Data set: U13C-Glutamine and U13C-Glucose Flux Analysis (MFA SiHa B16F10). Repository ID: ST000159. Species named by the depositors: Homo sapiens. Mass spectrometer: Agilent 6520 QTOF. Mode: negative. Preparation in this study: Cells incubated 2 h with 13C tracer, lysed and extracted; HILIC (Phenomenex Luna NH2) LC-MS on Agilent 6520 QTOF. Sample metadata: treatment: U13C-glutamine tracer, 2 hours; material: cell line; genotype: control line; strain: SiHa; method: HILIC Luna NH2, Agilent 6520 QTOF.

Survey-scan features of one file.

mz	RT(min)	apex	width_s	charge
272.883	17.48	4.8e4	36	-
176.895	17.48	2.7e4	32	-
196.905	17.50	1.5e4	32	-
192.909	17.50	1.2e4	46	-
350.859	17.50	9.3e3	40	-
274.882	17.50	7.3e3	37	-
117.929	17.50	5.5e3	24	-
134.895	17.50	3.8e3	18	-
310.990	17.53	4.5e3	30	1
116.929	17.55	4.5e4	25	-
177.895	17.55	5.1e3	28	-
159.892	17.55	5.0e3	31	-
273.883	17.57	1.0e4	36	-
114.927	17.57	4.4e3	221	-
303.084	17.58	3.4e3	22	-
270.886	17.65	5.4e3	30	-
59.015	17.87	3.3e3	238	-
422.088	17.98	3.5e3	21	1
196.036	18.18	7.2e3	21	-
111.009	18.18	4.1e3	19	1
195.033	18.20	2.1e4	21	-
196.908	18.20	3.8e3	13	-
191.020	18.22	5.1e4	20	1
579.026	18.22	1.2e4	19	-
194.030	18.23	6.6e3	22	-
220.887	18.42	3.9e3	157	-
176.897	18.52	4.8e3	23	-
440.132	18.80	9.0e3	23	1
402.011	18.80	3.5e3	23	-
138.940	18.82	3.9e3	230	-
176.899	18.95	4.4e3	22	-
402.995	19.03	1.2e4	21	-
426.022	19.13	3.5e4	21	1
448.003	19.13	3.5e3	24	1
463.977	19.15	7.7e3	23	1
132.936	19.15	7.7e3	298	-
188.904	19.18	4.1e3	159	-
980.018	19.47	4.8e5	5	1
1040.040	19.47	1.3e5	4	1
805.985	19.47	1.0e5	4	1
119.036	19.47	9.4e4	4	1
966.000	19.47	8.9e4	4	1
955.972	19.47	7.9e4	4	1
982.995	19.47	2.3e4	5	1
999.922	19.47	1.5e4	4	-
1001.918	19.47	1.5e4	4	-
705.991	19.47	1.1e4	5	-
996.012	19.47	5.5e3	6	1
691.975	19.47	5.4e3	5	-
880.020	19.47	4.3e3	5	-
255.232	19.47	3.5e3	5	-
320.062	19.48	2.7e4	20	1
358.018	19.48	8.6e3	21	-
302.052	19.50	1.6e4	20	-
342.044	19.50	4.6e3	19	-
240.051	19.55	3.9e3	21	-
210.914	19.77	9.1e3	378	-
338.989	19.77	3.7e3	22	-
196.907	19.78	3.4e3	26	-
248.870	19.97	3.6e3	151	-
442.016	19.98	4.2e3	18	-
176.900	20.13	4.0e3	15	-
481.976	20.20	1.3e4	23	-
519.932	20.25	3.7e3	25	-
483.965	20.32	4.8e3	24	-
350.860	20.32	3.3e3	250	-
520.917	20.33	9.7e3	26	1
504.939	20.37	7.3e3	24	-
542.898	20.37	4.2e3	27	-
482.961	20.38	3.6e4	26	-
402.995	20.38	1.0e4	27	1
392.903	20.38	3.3e3	29	-
661.902	20.43	3.3e3	30	-
263.006	20.48	9.1e3	48	-
176.897	20.48	5.3e3	59	-
414.870	20.48	3.4e3	32	1
505.988	20.50	9.5e4	29	1
134.047	20.50	4.9e3	27	-
581.900	20.50	4.3e3	33	1
587.973	20.50	3.8e3	30	-
306.076	20.52	3.0e4	190	1
426.022	20.52	2.0e4	31	-
263.476	20.53	5.5e3	25	-
544.944	20.53	4.1e3	28	-
448.001	20.53	3.5e3	34	-
516.971	20.53	3.4e3	22	2
527.964	20.55	2.0e4	30	1
346.056	20.55	6.6e3	31	-
565.927	20.57	7.3e3	32	-
507.992	20.58	3.7e3	31	-
543.943	20.60	2.4e4	30	-
270.881	21.27	6.1e3	313	-
176.900	21.30	3.8e3	11	-
286.912	21.38	3.8e3	109	-
521.982	21.42	9.9e3	24	1
442.017	21.45	3.9e3	24	-
196.906	21.58	3.9e3	323	-
176.896	21.62	4.5e3	22	-
234.922	21.63	4.6e3	161	-
980.019	21.65	6.5e5	4	1
1040.040	21.65	1.4e5	4	1
119.036	21.65	1.1e5	4	1
805.986	21.65	1.0e5	4	1
966.002	21.65	9.3e4	3	1
982.996	21.65	2.1e4	4	-
999.921	21.65	1.6e4	4	1
705.992	21.65	1.3e4	4	-
691.975	21.65	6.7e3	5	-
996.012	21.65	6.3e3	4	1
880.022	21.65	6.3e3	4	-
1030.011	21.65	4.1e3	4	-
1033.986	21.65	3.4e3	11	-
955.973	21.67	1.6e5	3	1
1176.237	21.67	1.5e4	3	-
255.232	21.67	3.7e3	7	-
176.900	21.70	4.4e3	20	-
980.019	21.77	7.4e5	4	1
1040.040	21.77	1.5e5	3	1
119.035	21.77	1.1e5	4	1
805.986	21.77	1.1e5	4	1
966.001	21.77	7.7e4	4	1
955.973	21.77	5.2e4	4	1
982.998	21.77	2.1e4	7	-
1001.921	21.77	1.8e4	4	-
999.921	21.77	1.7e4	4	-
705.991	21.77	1.3e4	4	-
996.012	21.77	7.7e3	4	1
880.024	21.77	6.5e3	4	1
691.974	21.77	5.9e3	3	-
1030.014	21.77	4.9e3	4	-
176.896	22.10	4.1e3	88	-
980.018	22.15	4.5e5	3	1
1040.040	22.15	8.1e4	3	1
119.036	22.15	6.5e4	3	1
805.986	22.15	6.4e4	3	1
966.001	22.15	4.2e4	3	1
955.973	22.15	3.2e4	4	1
982.999	22.15	1.2e4	3	-
999.921	22.15	1.1e4	3	-
1001.917	22.15	1.0e4	3	-
705.992	22.15	7.5e3	4	-
880.022	22.15	4.1e3	4	-
691.974	22.15	3.6e3	3	-
980.018	22.40	7.8e5	4	1
955.973	22.40	2.2e5	3	1
119.036	22.40	1.4e5	4	1
805.985	22.40	1.2e5	4	1
966.001	22.40	1.1e5	4	1
1040.039	22.40	1.1e5	4	1
982.995	22.40	2.9e4	4	1
1176.235	22.40	2.4e4	3	1
999.921	22.40	2.0e4	4	1
705.990	22.40	1.4e4	4	1
691.976	22.40	7.3e3	4	1
880.020	22.40	7.2e3	4	1
996.012	22.40	7.2e3	4	-
261.061	22.40	6.6e3	6	-
1030.011	22.40	5.9e3	11	-
255.232	22.40	5.0e3	5	-
1031.981	22.40	4.1e3	9	1
283.263	22.40	3.7e3	4	-
1015.990	22.40	3.5e3	8	-
237.090	22.40	3.5e3	6	-
1158.091	22.40	3.4e3	8	-
551.193	22.42	3.5e3	27	2
1041.042	22.47	3.2e4	7	-
980.017	22.52	8.8e5	4	1
1040.040	22.52	1.2e5	6	-
119.036	22.52	1.2e5	6	-
805.985	22.52	1.1e5	6	1
967.000	22.52	2.4e4	4	-
1001.918	22.52	1.7e4	6	-
999.920	22.52	1.5e4	7	-
705.990	22.52	1.4e4	4	-
996.009	22.52	8.6e3	6	1
880.022	22.52	7.7e3	6	-
691.975	22.52	5.7e3	6	-
1040.037	22.68	1.2e4	4	1
966.000	22.68	4.8e3	5	-
980.018	22.75	3.4e5	4	1
1040.039	22.75	4.8e4	4	1
119.035	22.75	4.4e4	4	1
805.985	22.75	4.1e4	4	1
966.001	22.75	2.3e4	4	1
955.972	22.75	2.1e4	4	1
982.998	22.75	7.7e3	4	-
1001.920	22.75	7.3e3	4	-
999.921	22.75	6.7e3	4	-
705.991	22.75	5.0e3	5	-
880.020	22.75	3.9e3	4	-
270.882	23.12	4.8e3	160	-
980.017	23.28	3.4e5	4	1
1040.039	23.28	6.9e4	3	1
119.036	23.28	4.9e4	3	1
805.984	23.28	4.7e4	4	1
966.000	23.28	3.9e4	3	1
955.971	23.28	2.8e4	4	1
982.997	23.28	1.0e4	4	-
999.919	23.28	8.8e3	4	1
705.990	23.28	6.2e3	4	-
880.022	23.28	3.5e3	4	-
413.858	23.53	3.3e3	29	-
1040.037	23.62	6.3e3	4	1
519.849	24.03	4.5e3	260	-
1040.036	24.07	6.4e3	5	1
413.860	24.15	3.7e3	30	-
500.839	24.22	6.1e3	257	1
578.816	24.42	1.0e4	258	-
440.872	24.43	9.2e3	264	-
441.872	24.50	3.3e3	253	-
380.905	24.52	3.4e3	249	-
638.783	24.55	4.1e3	253	-
580.814	24.60	3.7e3	252	-
518.849	24.70	1.1e4	257	-
579.816	24.70	4.9e3	255	-
318.888	24.70	4.8e3	271	-
577.819	24.72	4.9e3	254	-
520.847	24.72	3.3e3	252	-
477.840	24.88	3.3e3	259	-
194.911	24.92	1.2e4	34	-
439.876	24.97	4.3e3	254	-
656.792	25.03	4.5e3	243	-
980.018	25.17	8.5e5	4	1
955.973	25.17	1.7e5	4	1
119.036	25.17	1.4e5	4	-
805.985	25.17	1.2e5	4	1
1040.039	25.17	1.1e5	3	1
966.001	25.17	1.1e5	3	1
982.996	25.17	2.7e4	3	-
999.922	25.17	2.0e4	4	-
1001.918	25.17	1.9e4	4	1
705.993	25.17	1.6e4	5	-
880.023	25.17	7.9e3	4	-
996.011	25.17	7.5e3	4	1
691.975	25.17	6.5e3	4	-
1030.009	25.17	5.6e3	4	-
255.231	25.17	4.5e3	5	-
536.807	25.57	5.6e3	268	-
412.824	25.65	1.0e4	296	-
533.812	25.87	3.9e3	270	-
534.809	25.90	1.6e4	283	-
194.911	25.90	1.2e4	30	-
234.921	26.00	5.5e3	297	-
475.842	26.17	1.4e4	278	-
457.831	26.18	5.3e3	267	-
458.830	26.18	4.1e3	269	1
552.818	26.23	5.5e3	274	-
174.956	26.25	1.2e4	435	-
517.851	26.27	5.2e3	257	-
396.865	26.33	5.4e4	282	-
473.845	26.33	1.0e4	269	-
258.921	26.35	1.5e4	303	-
535.808	26.35	6.9e3	276	-
455.835	26.35	3.7e3	266	-
416.873	26.35	3.5e3	269	-
414.874	26.50	1.4e4	281	-
456.832	26.53	1.3e4	281	-
594.776	26.53	4.2e3	215	-
980.018	26.57	7.5e5	3	1
119.035	26.57	1.2e5	3	1
1040.039	26.57	9.7e4	3	1
805.985	26.57	9.5e4	3	1
966.001	26.57	8.4e4	3	1
999.922	26.57	1.5e4	3	1
880.022	26.57	7.8e3	3	-
996.010	26.57	7.5e3	4	-
1030.014	26.57	4.9e3	4	-
955.972	26.58	1.4e5	3	1
982.996	26.58	2.1e4	5	-
705.991	26.58	1.2e4	4	-
691.974	26.58	5.7e3	5	-
255.232	26.58	4.9e3	4	-
283.262	26.58	3.5e3	3	-
397.865	26.60	1.7e4	279	-
395.868	26.62	1.3e4	285	-
415.874	26.65	4.3e3	266	-
337.898	26.67	1.8e4	268	-
257.925	26.67	3.9e3	274	-
413.858	26.67	3.9e3	37	-
474.842	26.70	4.0e4	280	-
476.840	26.70	1.1e4	278	-
335.902	26.73	1.8e4	271	-
336.898	26.75	7.1e4	271	-
172.958	26.77	1.3e5	425	-
398.863	26.77	1.2e4	275	-
338.897	26.78	1.3e4	272	-
194.912	26.78	1.2e4	20	-
154.947	26.80	8.6e4	432	-
156.946	26.80	8.0e3	418	-
352.858	26.83	1.2e4	325	-
293.891	26.85	9.0e3	225	-
490.801	26.85	3.7e3	296	1
312.898	26.85	3.7e3	240	-
274.881	26.87	8.2e3	325	-
430.835	26.87	5.9e3	319	-
232.925	26.88	4.2e4	407	-
136.937	26.88	2.2e4	427	-
370.868	26.88	1.3e4	320	1
292.891	26.90	4.4e4	280	-
155.947	26.90	9.6e3	425	-
294.889	26.90	7.4e3	302	-
214.915	26.90	3.4e3	101	-
310.902	26.92	1.8e4	261	1
233.924	26.92	7.1e3	400	-
173.958	26.93	1.5e4	426	-
194.934	27.02	4.0e3	33	-
416.269	27.18	3.4e3	57	-
235.182	27.23	1.3e4	18	-
433.294	27.23	4.7e3	64	-
236.177	27.23	3.7e3	20	-
289.057	27.27	1.9e4	19	1
449.289	27.27	3.8e3	47	1
211.080	27.30	4.9e4	17	1
271.101	27.30	4.9e4	18	1
93.036	27.30	2.4e4	17	1
59.016	27.32	2.8e4	19	-
227.202	27.33	6.9e3	20	-
265.148	27.42	8.8e4	21	1
439.114	27.43	5.8e3	20	1
241.218	27.43	3.5e3	19	-
255.234	27.47	4.4e3	21	1
285.099	27.48	3.1e4	19	1
345.116	27.50	7.8e3	19	1
519.110	27.62	5.3e3	26	-
283.264	27.63	4.2e3	24	1
543.100	27.77	9.6e3	27	1
359.117	27.78	6.4e3	21	1
465.170	27.82	3.6e4	20	1
405.156	27.83	1.8e5	21	1
441.132	27.87	4.4e4	20	1
234.922	28.10	3.6e3	98	-
263.005	28.12	8.5e3	181	-
479.175	28.17	9.3e3	27	-
480.177	28.22	4.0e3	25	1
474.842	28.48	5.6e3	210	-
396.864	28.58	7.5e3	222	-
392.291	28.62	7.7e3	48	-
409.244	28.62	4.5e3	56	1
331.267	28.70	2.8e4	50	1
367.244	28.70	3.3e3	45	-
391.289	28.72	2.7e4	47	-
599.231	28.72	2.2e4	37	1
635.208	28.73	1.1e4	33	-
637.206	28.75	6.8e3	34	1
636.210	28.78	5.2e3	35	-
835.533	29.10	3.9e3	23	1
861.549	29.18	3.7e3	23	-
210.927	29.25	3.3e3	246	-
885.549	29.30	4.1e3	26	1
745.557	29.47	3.9e3	100	-
310.901	29.55	3.3e3	106	-
744.554	29.58	7.4e3	106	-
329.288	29.62	7.5e3	68	1
389.309	29.63	2.1e4	63	1
793.308	30.10	3.6e3	50	-
417.072	30.30	8.1e3	4	1
271.099	30.57	3.7e3	202	-
848.607	31.43	4.2e3	113	-
846.622	31.53	3.7e3	116	-
417.073	33.15	9.9e3	4	1
